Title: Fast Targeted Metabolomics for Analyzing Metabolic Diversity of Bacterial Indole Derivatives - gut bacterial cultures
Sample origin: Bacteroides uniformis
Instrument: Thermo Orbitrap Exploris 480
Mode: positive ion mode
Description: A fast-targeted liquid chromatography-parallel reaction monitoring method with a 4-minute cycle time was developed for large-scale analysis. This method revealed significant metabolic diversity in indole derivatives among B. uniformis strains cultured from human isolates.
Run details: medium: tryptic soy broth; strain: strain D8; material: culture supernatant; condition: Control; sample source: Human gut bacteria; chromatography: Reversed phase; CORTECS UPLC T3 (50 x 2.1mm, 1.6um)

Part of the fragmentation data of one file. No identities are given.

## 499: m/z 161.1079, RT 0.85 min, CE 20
161.108 100
144.081 8
133.084 7
119.061 7
119.069 6
113.071 4
116.071 3
59.086 3
63.001 3
49.949 3

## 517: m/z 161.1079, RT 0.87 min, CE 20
161.108 100
133.084 8
119.069 8
144.081 7
116.071 4
57.998 3
133.076 3
70.065 3
147.823 3

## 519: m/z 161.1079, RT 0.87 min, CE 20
161.108 100
133.084 7
144.081 7
116.071 6
119.069 6
70.066 3
133.076 3
84.887 3

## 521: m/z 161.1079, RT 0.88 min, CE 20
161.108 100
133.085 15
144.081 12
116.071 10
119.069 10
134.088 7
120.027 5
84.946 5
153.893 4
76.933 4

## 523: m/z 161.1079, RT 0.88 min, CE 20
161.108 100
144.081 13
134.088 11
119.069 10
133.084 8
116.022 5

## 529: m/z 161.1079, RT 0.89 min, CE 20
161.108 100
133.084 11
119.068 11
144.081 10
134.088 9
118.065 6
56.056 6

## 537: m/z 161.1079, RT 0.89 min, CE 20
161.108 100
144.081 9

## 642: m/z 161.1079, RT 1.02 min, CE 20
161.108 100
72.081 5

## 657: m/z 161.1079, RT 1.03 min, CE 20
161.108 100
40.997 5
65.036 5
154.198 4

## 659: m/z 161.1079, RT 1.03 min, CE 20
161.108 100
112.062 5
144.057 5
68.946 4

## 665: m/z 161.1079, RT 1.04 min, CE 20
161.108 100
113.048 5
45.018 5
57.979 5

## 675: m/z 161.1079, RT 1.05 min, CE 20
161.108 100
144.081 14

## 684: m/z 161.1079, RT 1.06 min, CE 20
161.108 100
144.081 7
148.124 7
47.934 5

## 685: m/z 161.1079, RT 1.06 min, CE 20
161.108 100
114.082 4

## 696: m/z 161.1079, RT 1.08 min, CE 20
161.108 100
144.081 14
64.999 5
94.029 5
88.883 4

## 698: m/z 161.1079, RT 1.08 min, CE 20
161.108 100
144.081 9
109.046 4

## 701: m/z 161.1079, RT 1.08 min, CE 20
161.108 100
144.081 10
94.029 6
72.014 4
75.058 4

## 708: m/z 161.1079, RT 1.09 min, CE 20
161.108 100
144.081 11
143.108 4

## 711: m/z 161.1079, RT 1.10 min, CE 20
161.108 100
144.081 15
133.102 8
153.850 5

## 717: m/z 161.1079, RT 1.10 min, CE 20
161.108 100
133.102 19
144.081 12
154.186 9
143.086 8
94.029 6
154.141 6
45.029 5
138.888 5
78.036 5
